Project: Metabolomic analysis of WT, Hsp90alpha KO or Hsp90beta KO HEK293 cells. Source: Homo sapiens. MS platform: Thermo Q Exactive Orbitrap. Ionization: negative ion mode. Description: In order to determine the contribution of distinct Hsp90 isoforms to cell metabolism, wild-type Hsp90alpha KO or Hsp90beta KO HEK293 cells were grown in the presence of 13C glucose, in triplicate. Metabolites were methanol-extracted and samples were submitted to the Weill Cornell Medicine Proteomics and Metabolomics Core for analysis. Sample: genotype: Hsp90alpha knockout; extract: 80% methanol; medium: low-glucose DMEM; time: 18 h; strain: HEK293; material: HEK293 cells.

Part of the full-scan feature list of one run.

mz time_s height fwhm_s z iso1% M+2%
701.952 787 2.5e5 20 1 19 15
319.044 787 2.1e5 16 - - -
118.014 787 1.4e5 18 - - -
159.066 787 1.3e5 308 - - -
367.067 787 1.1e5 12 - - -
139.051 787 6.8e4 293 - - -
193.643 787 6.6e4 14 - - -
139.999 787 5.8e4 40 - - -
706.968 787 5.2e4 25 - - -
150.020 787 5.0e4 281 - - -
210.008 789 2.5e5 17 - - -
723.929 789 1.4e5 31 - - -
303.012 789 1.0e5 9 - - -
127.004 789 9.2e4 298 - - -
185.118 789 7.7e4 289 - - -
139.017 789 7.4e4 76 - - -
149.024 789 6.7e4 32 - - -
152.047 789 6.4e4 271 - - -
134.025 789 6.1e4 21 - - -
739.899 789 5.9e4 13 - - -
294.485 790 1.5e5 16 - - -
212.981 790 1.3e5 12 - - -
254.959 790 1.1e5 20 - - -
535.037 790 1.1e5 15 - - -
175.025 790 9.2e4 20 - - -
192.958 790 7.3e4 17 - - -
73.912 790 6.8e4 5 - - -
141.056 790 6.5e4 292 - - -
239.129 790 5.7e4 214 - - -
173.045 790 3.8e4 25 - - -
312.464 791 3.8e5 13 2 23 -
362.051 791 2.7e5 13 - - -
254.999 791 2.6e5 15 - - -
201.025 791 2.4e5 23 - - -
281.464 791 2.1e5 16 - - -
608.985 791 2.1e5 20 - - -
606.979 791 1.2e5 21 - - -
524.962 791 1.1e5 11 - - -
284.268 791 7.9e4 277 - - -
140.046 791 7.6e4 22 - - -
365.061 791 5.7e4 11 - - -
821.910 791 4.8e4 31 - - -
160.061 791 4.8e4 42 - - -
92.892 791 4.4e4 5 - - -
528.974 791 4.3e4 17 - - -
766.031 791 3.7e4 6 - - -
295.994 792 3.8e5 13 2 28 -
264.474 792 2.4e5 15 - - -
282.462 792 1.0e5 9 - - -
303.983 792 9.8e4 12 - - -
202.987 792 8.5e4 17 - - -
518.477 792 7.5e4 10 2 62 -
266.982 792 7.3e4 13 - - -
302.980 792 6.1e4 13 - - -
313.968 792 5.0e4 5 - - -
97.029 792 4.8e4 13 - - -
101.322 792 4.7e4 5 - - -
568.471 792 3.7e4 7 - - -
264.981 793 2.5e5 16 - - -
294.991 793 2.1e5 13 2 40 -
516.973 793 2.1e5 12 2 51 -
253.996 793 1.8e5 11 2 33 -
363.020 793 1.5e5 18 - - -
302.478 793 7.6e4 13 - - -
264.039 793 7.1e4 12 - - -
114.003 793 3.9e4 18 - - -
135.031 793 3.7e4 6 - - -
592.999 795 1.7e5 15 1 28 -
590.992 795 1.1e5 12 1 49 -
519.482 795 1.0e5 10 2 78 -
641.918 795 9.1e4 17 - - -
536.069 795 8.8e4 15 - - -
171.981 795 7.0e4 292 - - -
281.965 795 6.1e4 15 - - -
314.972 795 5.5e4 9 - - -
364.058 795 5.2e4 10 - - -
532.987 795 4.9e4 13 - - -
316.026 795 4.7e4 10 - - -
296.993 795 4.0e4 15 - - -
252.993 796 1.8e5 15 - - -
356.999 796 1.8e5 31 - - -
126.500 796 1.1e5 16 - - -
286.478 796 8.7e4 13 - - -
174.992 796 8.6e4 17 - - -
320.452 796 7.8e4 12 - - -
565.964 796 6.5e4 11 - - -
182.021 796 5.1e4 259 - - -
181.025 796 4.8e4 230 - - -
306.753 796 4.7e4 12 - - -
227.087 796 3.8e4 15 - - -
265.482 797 1.1e5 16 - - -
168.030 797 8.4e4 266 - - -
199.134 797 5.1e4 264 - - -
162.056 797 4.6e4 258 - - -
258.052 797 4.1e4 9 - - -
220.996 797 3.9e4 10 - - -
181.062 797 3.3e4 6 - - -
167.010 797 3.3e4 120 - - -
527.971 798 2.4e5 25 - - -
117.075 798 6.1e4 144 - - -
622.943 798 4.7e4 17 - - -
130.015 798 4.3e4 284 - - -
157.014 798 3.8e4 67 - - -
177.092 798 3.1e4 10 - - -
349.054 799 6.3e4 20 - - -
195.041 799 3.1e4 17 - - -
630.969 801 5.3e4 15 - - -
502.921 801 4.4e4 12 - - -
669.050 801 3.3e4 15 - - -
724.924 801 3.1e4 18 - - -
130.061 802 9.5e4 26 - - -
185.057 802 7.4e4 99 - - -
112.529 802 5.1e4 11 - - -
607.981 802 4.4e4 20 - - -
280.036 802 4.0e4 65 - - -
169.051 802 4.0e4 256 - - -
194.956 802 3.1e4 13 - - -
742.078 803 2.5e5 19 - - -
910.011 803 7.4e4 10 - - -
78.957 803 7.2e4 23 - - -
165.067 803 5.6e4 269 - - -
411.021 803 4.8e4 12 - - -
313.995 803 3.8e4 20 - - -
488.112 803 3.8e4 15 - - -
108.046 803 3.2e4 30 - - -
189.031 803 3.1e4 18 - - -
625.954 804 2.5e5 32 - - -
915.027 804 5.9e4 11 - - -
165.019 804 5.6e4 64 - - -
744.084 804 3.8e4 9 - - -
90.011 804 3.3e4 29 - - -
503.982 806 2.7e5 15 1 39 -
275.089 806 1.8e5 15 - - -
194.057 806 4.2e4 6 - - -
429.994 806 3.2e4 7 - - -
598.952 807 1.3e5 14 - - -
812.028 807 5.2e4 7 - - -
178.884 807 4.7e4 27 - - -
600.958 807 4.6e4 9 - - -
485.100 807 4.4e4 11 - - -
627.958 807 3.4e4 17 - - -
100.751 807 3.4e4 9 - - -
747.094 807 3.3e4 6 - - -
190.999 807 3.2e4 14 - - -
620.936 808 8.4e4 15 - - -
148.044 808 7.6e4 104 - - -
743.081 808 6.3e4 19 - - -
194.989 808 3.6e4 74 - - -
522.954 809 8.1e4 12 - - -
424.977 809 5.7e4 11 - - -
510.859 809 4.5e4 12 - - -
198.959 809 4.1e4 17 - - -
643.122 809 3.8e4 8 - - -
840.063 811 6.8e4 15 - - -
193.953 811 6.0e4 25 - - -
436.043 811 4.7e4 20 - - -
273.013 812 4.0e5 12 1 8 12
166.051 812 6.4e4 243 - - -
321.055 812 5.4e4 14 - - -
340.062 812 3.8e4 21 - - -
272.019 812 3.5e4 9 - - -
183.066 812 3.4e4 19 - - -
140.024 812 3.4e4 15 - - -
142.026 812 3.2e4 15 - - -
370.990 813 1.1e5 10 - - -
292.868 813 8.4e4 17 - - -
197.895 813 8.4e4 27 - - -
152.986 813 7.6e4 16 - - -
254.913 813 6.2e4 21 - - -
91.031 813 3.9e4 20 - - -
244.985 813 3.5e4 38 - - -
194.900 814 4.7e4 16 - - -
334.880 814 3.7e4 12 - - -
148.041 814 3.3e4 17 - - -
95.976 816 5.3e4 21 - - -
619.952 816 3.8e4 23 - - -
158.009 816 3.1e4 11 - - -
261.073 817 5.4e4 15 - - -
220.083 817 3.2e4 9 - - -
96.972 818 1.0e5 12 - - -
96.973 818 3.6e4 10 - - -
128.072 818 3.5e4 54 - - -
272.000 819 2.1e5 16 1 13 -
499.988 819 1.4e5 20 - - -
308.978 819 1.0e5 32 - - -
369.977 819 5.4e4 21 - - -
118.023 819 3.2e4 45 - - -
275.010 821 2.3e5 17 - - -
405.021 821 2.2e5 17 1 34 -
339.070 821 8.9e4 25 - - -
304.061 821 4.4e4 17 - - -
162.982 821 3.1e4 21 - - -
130.061 822 8.8e4 11 - - -
372.986 822 5.9e4 25 - - -
597.968 822 5.5e4 17 - - -
171.077 822 5.3e4 279 - - -
387.972 822 5.0e4 20 - - -
171.041 822 4.7e4 226 - - -
91.031 822 4.6e4 16 - - -
830.097 822 4.5e4 20 - - -
